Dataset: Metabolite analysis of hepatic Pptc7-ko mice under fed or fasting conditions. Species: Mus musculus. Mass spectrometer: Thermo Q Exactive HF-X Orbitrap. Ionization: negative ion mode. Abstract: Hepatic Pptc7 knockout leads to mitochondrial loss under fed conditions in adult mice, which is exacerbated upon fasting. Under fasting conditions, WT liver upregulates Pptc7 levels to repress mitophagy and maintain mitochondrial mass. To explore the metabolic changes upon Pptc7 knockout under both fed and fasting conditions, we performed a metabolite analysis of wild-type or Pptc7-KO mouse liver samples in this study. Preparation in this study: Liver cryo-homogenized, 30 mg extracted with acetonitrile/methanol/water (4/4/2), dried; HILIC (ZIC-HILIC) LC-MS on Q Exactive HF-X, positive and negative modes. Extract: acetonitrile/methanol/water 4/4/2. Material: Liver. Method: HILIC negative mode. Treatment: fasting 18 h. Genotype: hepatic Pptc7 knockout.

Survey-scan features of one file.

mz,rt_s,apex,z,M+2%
183.0040,30,1.8e6,-,-
134.0059,30,1.6e6,-,-
153.0184,30,8.4e5,-,-
413.1974,31,3.5e6,-,-
442.3320,31,3.3e6,-,-
107.0492,31,2.8e6,-,-
414.2318,31,2.3e6,-,-
79.9559,31,1.5e6,-,-
339.1806,31,1.5e6,-,-
507.1897,31,5.7e6,-,-
195.1383,31,5.3e6,-,-
449.1741,31,5.2e6,-,-
715.4199,31,4.8e6,-,-
395.1890,31,3.4e6,-,-
416.2834,31,3.3e6,-,-
297.2795,31,2.3e6,-,-
226.1808,31,1.9e6,-,-
351.2202,32,5.8e6,-,-
377.2361,32,5.7e6,-,-
377.0907,32,3.9e6,-,-
300.8780,32,1.4e6,-,-
203.0012,32,1.0e6,-,-
315.1964,32,4.9e6,-,-
375.2207,32,4.7e6,-,-
317.2118,32,4.7e6,-,-
241.2170,32,4.5e6,-,-
629.3330,32,3.4e6,-,-
630.4833,32,2.9e6,-,-
395.2918,32,2.3e6,-,-
559.4735,32,2.1e6,-,-
513.2893,32,2.1e6,-,-
113.2787,33,5.0e6,-,-
337.2366,33,2.6e6,-,-
508.3116,33,2.4e6,-,-
247.1705,33,2.2e6,-,-
319.2283,33,2.2e6,-,-
396.1855,33,2.2e6,-,-
447.3085,33,2.1e6,-,-
295.2275,33,5.1e6,-,-
112.6270,33,4.6e6,-,-
152.9770,33,4.4e6,-,-
367.1855,33,4.1e6,-,-
299.2592,33,3.5e6,-,-
220.1010,33,3.1e6,-,-
123.9011,33,1.7e6,-,-
213.9634,34,4.1e6,-,-
112.6899,34,3.3e6,-,-
722.5086,34,2.1e6,-,-
93.0335,34,2.1e6,-,-
212.0055,34,2.1e6,-,-
326.1429,34,1.9e6,-,-
337.0392,34,1.9e6,-,-
100.9452,34,1.8e6,-,-
370.1695,34,4.5e6,-,-
143.1069,34,1.3e6,-,-
274.2022,35,5.7e6,-,-
213.1490,35,5.5e6,-,-
243.1959,35,5.3e6,-,-
129.0548,35,5.2e6,-,-
257.1754,35,4.5e6,-,-
254.1758,35,4.4e6,-,-
236.1048,35,3.8e6,-,-
371.2435,35,3.7e6,-,-
226.1443,35,3.1e6,-,-
253.1441,35,2.9e6,-,-
293.2122,35,2.5e6,-,-
209.1540,35,2.2e6,-,-
407.1682,35,2.2e6,-,-
283.1911,35,2.2e6,-,-
225.1490,35,2.1e6,-,-
255.1598,35,2.1e6,-,-
373.2592,35,2.0e6,-,-
429.2490,35,2.0e6,-,-
359.1864,35,1.8e6,-,-
269.1392,35,1.5e6,-,-
431.2277,35,8.0e5,-,-
198.1127,35,7.7e5,-,-
343.2055,35,7.1e5,-,-
411.1930,36,3.1e6,1,-
315.1742,36,2.6e6,-,-
443.1830,36,1.9e6,-,-
217.0024,36,1.9e6,-,-
128.0343,36,1.4e6,-,-
351.1720,36,1.2e6,1,-
600.3231,36,7.5e5,-,-
488.2373,36,4.1e6,1,-
411.1269,36,3.1e6,1,-
113.0076,36,1.6e6,-,-
201.0248,36,1.3e6,-,-
201.9175,36,1.0e6,-,-
166.9928,36,9.7e5,-,-
134.0461,37,2.7e6,-,-
94.9795,37,2.0e6,-,-
101.0010,37,1.9e6,-,-
73.0284,37,1.5e6,-,-
127.0002,37,1.0e6,-,-
235.9731,37,9.4e5,-,-
108.9951,37,8.5e5,-,-
146.9074,37,8.0e5,-,-
88.0393,37,6.6e5,-,-
